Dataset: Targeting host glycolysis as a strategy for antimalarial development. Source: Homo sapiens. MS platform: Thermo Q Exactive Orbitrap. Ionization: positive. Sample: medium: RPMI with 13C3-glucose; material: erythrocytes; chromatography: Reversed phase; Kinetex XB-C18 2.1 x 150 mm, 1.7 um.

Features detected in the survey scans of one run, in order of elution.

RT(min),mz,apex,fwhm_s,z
1.08,874.636,8.7e4,3,-
1.08,377.209,8.6e4,5,-
1.08,245.115,7.6e4,6,-
1.08,354.816,6.9e4,4,-
1.10,166.951,2.6e5,6,-
1.10,235.057,2.4e5,5,-
1.10,216.015,2.3e5,5,-
1.10,227.116,2.2e5,5,-
1.10,325.178,2.1e5,9,-
1.10,201.089,1.7e5,10,-
1.10,682.702,1.4e5,3,-
1.10,238.078,1.4e5,4,-
1.10,244.924,1.4e5,5,-
1.10,884.667,1.3e5,3,-
1.10,225.064,1.2e5,4,-
1.10,178.059,8.4e4,4,-
1.11,245.079,1.6e5,10,-
1.11,194.033,1.5e5,7,-
1.11,79.991,1.3e5,9,-
1.11,237.146,1.1e5,10,-
1.11,183.053,9.5e4,5,-
1.12,369.250,2.6e5,7,-
1.12,110.072,2.6e5,13,-
1.12,255.063,2.4e5,9,-
1.12,429.240,2.1e5,7,-
1.12,229.120,1.8e5,9,-
1.12,351.099,1.8e5,9,-
1.12,395.205,1.6e5,5,-
1.12,256.139,1.6e5,8,-
1.12,265.112,1.3e5,9,-
1.12,140.995,1.2e5,4,-
1.13,388.950,2.4e5,3,-
1.13,69.265,2.0e5,4,-
1.13,203.150,1.7e5,3,-
1.13,282.067,1.6e5,3,-
1.13,137.071,9.1e4,3,-
1.14,221.095,1.9e5,4,-
1.14,157.134,1.8e5,5,-
1.15,135.945,2.7e5,5,-
1.15,94.066,2.2e5,6,-
1.15,186.981,2.1e5,4,-
1.15,535.119,2.1e5,4,-
1.15,81.521,1.5e5,3,-
1.15,69.046,1.2e5,3,-
1.16,358.164,2.8e5,3,-
1.16,131.082,1.6e5,4,-
1.17,127.076,2.8e5,4,-
1.17,125.096,2.8e5,5,-
1.17,89.060,2.4e5,4,-
1.17,161.096,2.3e5,4,-
1.17,157.122,2.2e5,4,-
1.17,187.108,1.9e5,4,-
1.17,171.138,1.7e5,4,-
1.17,135.117,1.6e5,3,-
1.18,141.066,2.8e5,4,-
1.18,173.092,2.8e5,4,-
1.18,143.107,2.8e5,5,-
1.18,153.127,2.7e5,4,-
1.18,205.082,2.6e5,3,-
1.18,238.553,2.5e5,3,-
1.18,348.111,2.5e5,3,-
1.18,155.107,2.2e5,4,-
1.18,157.097,1.8e5,4,-
1.18,82.066,1.7e5,4,-
1.18,95.086,1.7e5,4,-
1.18,107.086,1.4e5,4,-
1.18,185.154,1.4e5,4,-
1.18,217.107,1.3e5,4,-
1.19,151.112,2.8e5,5,-
1.19,349.616,2.8e5,4,-
1.19,282.996,2.8e5,4,-
1.19,99.081,2.8e5,5,-
1.19,73.066,2.8e5,5,-
1.19,177.164,2.6e5,4,-
1.19,239.553,2.5e5,4,-
1.19,238.048,2.2e5,3,-
1.19,169.122,2.2e5,4,-
1.19,245.113,2.1e5,3,-
1.19,215.972,2.1e5,3,-
1.19,99.056,2.1e5,5,-
1.19,141.036,2.1e5,3,-
1.19,117.055,2.1e5,3,-
1.19,111.081,2.0e5,4,-
1.19,286.006,2.0e5,3,-
1.19,119.062,2.0e5,4,-
1.19,97.065,1.9e5,4,-
1.19,235.206,1.9e5,4,-
1.19,105.034,1.8e5,4,-
1.19,141.091,1.7e5,4,-
1.19,391.284,1.6e5,4,-
1.19,207.174,1.5e5,4,-
1.20,177.055,2.8e5,5,-
1.20,321.100,2.4e5,3,-
1.21,202.144,2.3e5,4,-
1.33,182.945,2.4e5,11,-
1.34,138.998,2.4e5,10,-
1.34,147.487,2.2e5,4,-
1.34,210.955,2.1e5,7,-
1.34,152.492,1.9e5,9,-
1.35,128.933,2.1e5,3,-
